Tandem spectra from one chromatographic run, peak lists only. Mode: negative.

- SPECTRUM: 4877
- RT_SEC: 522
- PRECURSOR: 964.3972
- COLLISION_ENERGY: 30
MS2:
691.319, int 1000

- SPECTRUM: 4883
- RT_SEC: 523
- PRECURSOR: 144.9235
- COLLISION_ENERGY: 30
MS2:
100.933, int 1000

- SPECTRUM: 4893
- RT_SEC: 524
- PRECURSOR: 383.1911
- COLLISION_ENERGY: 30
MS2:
116.929, int 1000
291.699, int 215

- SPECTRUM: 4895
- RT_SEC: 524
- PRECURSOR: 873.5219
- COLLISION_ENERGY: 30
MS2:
130.944, int 1000
131.945, int 800

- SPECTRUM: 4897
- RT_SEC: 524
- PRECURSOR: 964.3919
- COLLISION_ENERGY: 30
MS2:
235.983, int 1000

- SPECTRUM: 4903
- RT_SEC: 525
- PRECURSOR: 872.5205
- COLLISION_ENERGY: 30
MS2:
100.933, int 544
130.944, int 1000
736.485, int 106

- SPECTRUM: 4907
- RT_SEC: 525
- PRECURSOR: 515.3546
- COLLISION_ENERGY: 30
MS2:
179.036, int 50
279.236, int 53
353.249, int 122
504.277, int 50
515.355, int 1000

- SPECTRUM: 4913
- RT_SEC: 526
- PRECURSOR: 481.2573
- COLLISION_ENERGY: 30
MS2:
152.993, int 1000

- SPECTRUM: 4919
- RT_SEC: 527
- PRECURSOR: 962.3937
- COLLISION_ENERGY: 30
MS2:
389.005, int 1000

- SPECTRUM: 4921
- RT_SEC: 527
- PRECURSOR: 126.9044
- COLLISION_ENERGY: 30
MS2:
126.905, int 1000

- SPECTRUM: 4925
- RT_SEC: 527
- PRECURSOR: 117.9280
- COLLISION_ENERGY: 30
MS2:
100.926, int 1000

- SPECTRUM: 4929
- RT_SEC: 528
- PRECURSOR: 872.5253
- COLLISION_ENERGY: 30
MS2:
130.944, int 1000
313.189, int 158

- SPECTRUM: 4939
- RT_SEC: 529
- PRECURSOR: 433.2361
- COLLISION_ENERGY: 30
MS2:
152.996, int 1000

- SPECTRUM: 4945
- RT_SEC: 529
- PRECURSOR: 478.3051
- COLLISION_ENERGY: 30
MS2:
309.283, int 180
310.283, int 1000

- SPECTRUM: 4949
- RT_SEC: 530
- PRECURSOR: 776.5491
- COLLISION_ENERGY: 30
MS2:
121.766, int 135
560.505, int 419
740.573, int 1000
776.546, int 242

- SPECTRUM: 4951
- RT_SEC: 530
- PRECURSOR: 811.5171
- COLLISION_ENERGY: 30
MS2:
226.621, int 1000

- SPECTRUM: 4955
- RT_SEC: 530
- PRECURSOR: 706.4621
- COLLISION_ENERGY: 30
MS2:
277.218, int 1000
278.218, int 494

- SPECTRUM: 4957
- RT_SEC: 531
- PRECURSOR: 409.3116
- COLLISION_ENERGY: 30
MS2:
335.240, int 65
409.313, int 1000

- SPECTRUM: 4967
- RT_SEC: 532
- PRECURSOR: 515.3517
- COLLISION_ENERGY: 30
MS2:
353.254, int 97
365.252, int 78
515.354, int 1000

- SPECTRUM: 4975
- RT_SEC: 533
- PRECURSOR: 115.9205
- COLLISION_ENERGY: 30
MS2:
100.206, int 1000

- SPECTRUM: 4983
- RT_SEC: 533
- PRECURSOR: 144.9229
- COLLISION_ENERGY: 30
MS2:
100.932, int 1000

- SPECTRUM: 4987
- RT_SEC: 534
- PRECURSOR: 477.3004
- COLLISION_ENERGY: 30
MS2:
309.280, int 1000

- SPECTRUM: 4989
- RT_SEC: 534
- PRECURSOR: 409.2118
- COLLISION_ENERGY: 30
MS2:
335.238, int 1000
353.248, int 135

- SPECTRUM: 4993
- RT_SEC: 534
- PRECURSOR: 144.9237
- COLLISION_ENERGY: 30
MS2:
100.934, int 1000

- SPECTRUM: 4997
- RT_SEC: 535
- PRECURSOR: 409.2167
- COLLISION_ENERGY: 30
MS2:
335.239, int 1000
353.250, int 123
393.278, int 124
409.222, int 374

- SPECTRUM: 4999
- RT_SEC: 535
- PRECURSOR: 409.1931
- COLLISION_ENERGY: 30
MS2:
335.238, int 1000
353.249, int 147

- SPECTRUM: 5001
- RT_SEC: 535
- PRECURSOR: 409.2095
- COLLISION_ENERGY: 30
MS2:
335.238, int 1000
353.249, int 188
393.283, int 108
409.209, int 592

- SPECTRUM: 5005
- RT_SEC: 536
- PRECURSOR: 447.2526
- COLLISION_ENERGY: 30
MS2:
279.233, int 1000

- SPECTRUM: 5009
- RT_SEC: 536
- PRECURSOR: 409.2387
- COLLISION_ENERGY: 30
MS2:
335.239, int 1000
353.252, int 120
393.283, int 80

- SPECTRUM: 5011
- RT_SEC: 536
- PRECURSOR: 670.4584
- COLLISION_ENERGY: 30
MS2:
152.995, int 668
255.233, int 1000
256.236, int 599

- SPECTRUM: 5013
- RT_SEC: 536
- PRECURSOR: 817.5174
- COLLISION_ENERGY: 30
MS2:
115.228, int 73
817.518, int 1000

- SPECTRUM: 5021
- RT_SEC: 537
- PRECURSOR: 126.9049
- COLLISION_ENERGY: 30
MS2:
126.904, int 1000

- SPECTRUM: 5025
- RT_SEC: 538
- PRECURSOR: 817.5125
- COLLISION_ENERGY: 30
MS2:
247.591, int 44
817.515, int 1000

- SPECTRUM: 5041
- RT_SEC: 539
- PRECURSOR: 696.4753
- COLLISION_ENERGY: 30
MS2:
279.235, int 862
280.236, int 1000

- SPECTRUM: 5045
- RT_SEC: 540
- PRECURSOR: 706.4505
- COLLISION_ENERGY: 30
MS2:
277.219, int 685
278.219, int 1000
288.410, int 535
305.628, int 243
363.477, int 131
681.070, int 141

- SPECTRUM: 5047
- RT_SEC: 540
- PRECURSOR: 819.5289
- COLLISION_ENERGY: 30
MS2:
819.526, int 1000

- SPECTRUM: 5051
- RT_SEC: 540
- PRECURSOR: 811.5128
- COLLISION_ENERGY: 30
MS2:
441.394, int 1000
691.497, int 701

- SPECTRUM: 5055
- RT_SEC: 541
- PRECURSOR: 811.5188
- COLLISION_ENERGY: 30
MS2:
154.253, int 1000

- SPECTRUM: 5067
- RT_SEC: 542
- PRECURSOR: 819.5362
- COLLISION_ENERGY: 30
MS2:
819.527, int 1000

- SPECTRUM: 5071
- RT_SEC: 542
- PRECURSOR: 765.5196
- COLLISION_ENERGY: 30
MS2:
255.232, int 286
765.513, int 1000

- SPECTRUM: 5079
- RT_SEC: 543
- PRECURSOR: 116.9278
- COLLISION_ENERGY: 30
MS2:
100.926, int 1000

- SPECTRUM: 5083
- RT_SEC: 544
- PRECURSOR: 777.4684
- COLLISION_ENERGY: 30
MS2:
279.233, int 1000
709.486, int 735

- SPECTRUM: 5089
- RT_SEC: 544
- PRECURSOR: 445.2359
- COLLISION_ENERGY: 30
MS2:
277.218, int 1000

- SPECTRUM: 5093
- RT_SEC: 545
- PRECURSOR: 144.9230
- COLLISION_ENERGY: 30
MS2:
100.933, int 1000
116.930, int 661

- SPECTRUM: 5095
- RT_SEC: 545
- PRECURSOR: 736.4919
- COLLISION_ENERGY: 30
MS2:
152.995, int 231
277.220, int 604
279.234, int 1000
456.251, int 159
736.497, int 634

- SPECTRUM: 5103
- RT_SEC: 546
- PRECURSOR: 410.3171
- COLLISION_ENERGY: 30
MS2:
410.315, int 1000

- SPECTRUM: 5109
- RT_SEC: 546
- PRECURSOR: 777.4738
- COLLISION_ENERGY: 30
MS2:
279.233, int 1000
709.484, int 344

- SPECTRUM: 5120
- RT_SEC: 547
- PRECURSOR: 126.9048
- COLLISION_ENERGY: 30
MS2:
126.904, int 1000

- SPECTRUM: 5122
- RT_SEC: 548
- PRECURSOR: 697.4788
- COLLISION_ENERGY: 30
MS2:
280.238, int 903
281.240, int 1000

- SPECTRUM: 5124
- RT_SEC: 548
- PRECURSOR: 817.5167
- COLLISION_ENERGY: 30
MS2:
440.672, int 22
817.518, int 1000

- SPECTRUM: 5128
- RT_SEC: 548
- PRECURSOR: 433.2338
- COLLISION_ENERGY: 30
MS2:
152.996, int 1000

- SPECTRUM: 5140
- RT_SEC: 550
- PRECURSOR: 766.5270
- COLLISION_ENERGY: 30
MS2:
161.282, int 134
766.523, int 1000

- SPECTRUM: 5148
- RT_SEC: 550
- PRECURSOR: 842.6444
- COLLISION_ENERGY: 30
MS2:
796.634, int 1000

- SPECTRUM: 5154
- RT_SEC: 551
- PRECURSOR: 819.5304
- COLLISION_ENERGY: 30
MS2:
370.890, int 53
433.132, int 149
819.524, int 1000

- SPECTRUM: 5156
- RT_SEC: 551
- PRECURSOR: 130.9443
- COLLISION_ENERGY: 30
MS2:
100.934, int 1000

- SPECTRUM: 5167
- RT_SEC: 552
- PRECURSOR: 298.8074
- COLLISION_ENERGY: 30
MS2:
100.934, int 131
126.905, int 1000

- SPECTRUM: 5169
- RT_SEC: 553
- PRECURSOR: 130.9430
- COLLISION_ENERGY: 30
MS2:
100.932, int 1000

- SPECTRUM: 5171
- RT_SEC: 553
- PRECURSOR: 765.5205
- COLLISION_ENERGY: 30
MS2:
765.520, int 1000

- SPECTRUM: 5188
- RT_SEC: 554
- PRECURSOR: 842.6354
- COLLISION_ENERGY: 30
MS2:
616.567, int 257
796.633, int 1000

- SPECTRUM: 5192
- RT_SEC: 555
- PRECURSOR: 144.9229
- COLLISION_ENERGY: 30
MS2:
100.932, int 1000

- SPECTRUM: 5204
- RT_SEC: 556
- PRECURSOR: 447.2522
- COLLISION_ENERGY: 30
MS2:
279.234, int 1000
288.722, int 43

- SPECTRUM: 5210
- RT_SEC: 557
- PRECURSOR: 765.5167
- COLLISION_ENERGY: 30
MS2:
113.024, int 395
765.519, int 1000

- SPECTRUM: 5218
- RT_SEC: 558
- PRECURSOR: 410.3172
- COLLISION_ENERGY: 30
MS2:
410.315, int 1000

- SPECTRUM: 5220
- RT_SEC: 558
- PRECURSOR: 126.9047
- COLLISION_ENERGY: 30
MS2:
126.904, int 1000

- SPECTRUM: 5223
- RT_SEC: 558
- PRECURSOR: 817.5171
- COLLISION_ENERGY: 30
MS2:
817.517, int 1000

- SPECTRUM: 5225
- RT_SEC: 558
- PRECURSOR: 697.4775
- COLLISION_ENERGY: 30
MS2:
279.232, int 1000
280.236, int 973

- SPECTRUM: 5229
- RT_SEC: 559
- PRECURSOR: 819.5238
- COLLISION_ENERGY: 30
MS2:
819.431, int 95
819.530, int 1000

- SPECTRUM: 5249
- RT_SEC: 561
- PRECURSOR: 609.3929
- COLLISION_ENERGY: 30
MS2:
319.421, int 1000

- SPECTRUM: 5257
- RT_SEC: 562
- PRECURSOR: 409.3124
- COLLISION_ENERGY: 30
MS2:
335.240, int 87
409.311, int 1000

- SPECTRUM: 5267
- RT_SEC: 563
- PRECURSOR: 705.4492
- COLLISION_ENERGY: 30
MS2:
277.217, int 1000

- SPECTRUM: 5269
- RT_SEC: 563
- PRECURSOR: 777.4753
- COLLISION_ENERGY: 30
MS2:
279.233, int 1000
447.250, int 223
709.477, int 377

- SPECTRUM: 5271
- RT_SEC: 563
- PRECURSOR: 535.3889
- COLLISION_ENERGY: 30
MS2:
489.382, int 1000

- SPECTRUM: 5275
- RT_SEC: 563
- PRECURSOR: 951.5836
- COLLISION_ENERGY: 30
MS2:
243.923, int 417
724.035, int 363
951.578, int 1000

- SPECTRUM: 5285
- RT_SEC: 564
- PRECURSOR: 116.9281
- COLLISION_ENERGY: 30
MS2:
100.927, int 1000

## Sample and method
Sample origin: Ipomoea batatas
Instrument: Shimadzu LCMS-9030
Study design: Leaf metabolite profiles of four sweet potato cultivars grown in a randomized block trial in South Africa were compared by untargeted LC-MS. The aim was to find biochemical differences between cultivars.
Sample: strain: Atacama; method: reversed-phase C18, negative mode, Shimadzu LCMS-9030 qTOF; material: leaves; extract: 80% methanol; number: 3
Study: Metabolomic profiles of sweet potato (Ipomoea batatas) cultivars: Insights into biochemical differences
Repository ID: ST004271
